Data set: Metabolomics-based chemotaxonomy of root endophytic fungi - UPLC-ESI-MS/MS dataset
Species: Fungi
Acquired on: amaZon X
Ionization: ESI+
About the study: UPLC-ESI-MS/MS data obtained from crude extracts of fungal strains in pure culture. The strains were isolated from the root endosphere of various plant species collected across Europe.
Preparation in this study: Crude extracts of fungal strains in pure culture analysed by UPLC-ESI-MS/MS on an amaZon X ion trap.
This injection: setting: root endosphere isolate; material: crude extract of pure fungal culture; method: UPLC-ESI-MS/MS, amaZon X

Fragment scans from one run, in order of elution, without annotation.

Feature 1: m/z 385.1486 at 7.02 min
strong (>30%): 231.004 295.106 313.089 323.087 325.076 341.111 365.116 367.169
medium (5-30%): 175.057 203.057 213.040 237.086 251.133 267.115 269.086 279.089 285.138 314.094 324.063 337.150 342.108 349.177

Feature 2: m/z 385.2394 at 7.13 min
strong (>30%): 325.101 347.222 352.991 365.183 366.204 367.208
medium (5-30%): 203.031 241.050 251.075 269.189 295.080 307.138 323.146 324.086 329.153 337.172 338.157 339.200 341.013 349.243 357.150 368.194

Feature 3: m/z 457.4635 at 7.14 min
strong (>30%): 421.243 439.215 440.241
medium (5-30%): 239.110 241.123 255.119 257.070 263.097 291.126 309.143 310.162 311.144 355.147 393.220 397.199 403.261 411.227 415.237 420.211 422.215 438.267 441.204

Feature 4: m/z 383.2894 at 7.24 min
strong (>30%): 323.101 324.070 337.192 365.174 366.194
medium (5-30%): 271.167 278.166 291.231 295.017 309.191 311.180 313.209 319.225 321.049 329.164 336.218 338.224 341.021 341.183 347.173 353.206 364.144

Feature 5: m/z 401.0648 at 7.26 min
strong (>30%): 337.230 355.175 365.176 381.201 383.156
medium (5-30%): 277.156 279.175 309.187 311.070 319.127 321.156 323.144 325.190 338.218 339.216 347.129 353.175 363.167 366.206 369.157 382.146 384.132

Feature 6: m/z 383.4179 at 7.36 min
strong (>30%): 319.233 323.040 337.142 347.134 364.192 365.179
medium (5-30%): 187.168 209.072 213.040 277.101 278.035 281.122 305.138 309.102 322.189 336.192 338.128 339.144 341.170 346.030 355.087 366.210

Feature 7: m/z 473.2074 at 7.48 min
strong (>30%): 427.213 437.238 453.215 454.231 455.227
medium (5-30%): 293.122 313.128 327.163 343.182 355.185 367.156 371.202 373.204 409.202 411.298 413.235 419.297 428.264 435.230 438.217 456.265 457.246

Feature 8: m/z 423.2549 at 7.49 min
strong (>30%): 403.205 405.228
medium (5-30%): 193.138 251.053 263.134 265.098 281.159 283.144 291.158 293.179 307.115 309.114 335.123 351.301 353.148 359.235 367.260 377.279 385.220 386.187 387.283 404.242

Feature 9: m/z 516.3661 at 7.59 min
strong (>30%): 220.056 221.082 472.255 498.230 499.239
medium (5-30%): 218.970 233.077 245.138 247.049 257.104 261.117 273.084 275.054 277.074 301.159 317.110 363.207 453.193 479.251 480.192 497.083 497.283

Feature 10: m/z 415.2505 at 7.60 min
strong (>30%): 379.181 397.180
medium (5-30%): 291.153 317.143 319.131 333.212 335.144 337.094 349.202 350.120 351.174 352.155 355.072 361.154 367.159 369.207 380.169 383.166 385.150 395.152 396.108 398.164

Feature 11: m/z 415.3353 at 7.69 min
strong (>30%): 379.173 397.178
medium (5-30%): 323.219 333.230 339.193 349.252 351.182 352.241 361.256 367.180 369.206 380.209 385.163 395.157 396.114 398.223
weak (<5%): 335.140 355.197 365.218 368.218 370.193 386.173

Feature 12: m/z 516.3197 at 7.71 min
strong (>30%): 497.238
medium (5-30%): 220.018 225.080 319.176 345.009 387.075 395.111 431.127 435.365 454.324 455.099 463.193 469.010 471.238 479.205 481.210 483.299 485.148 496.265 498.186 499.281 500.087
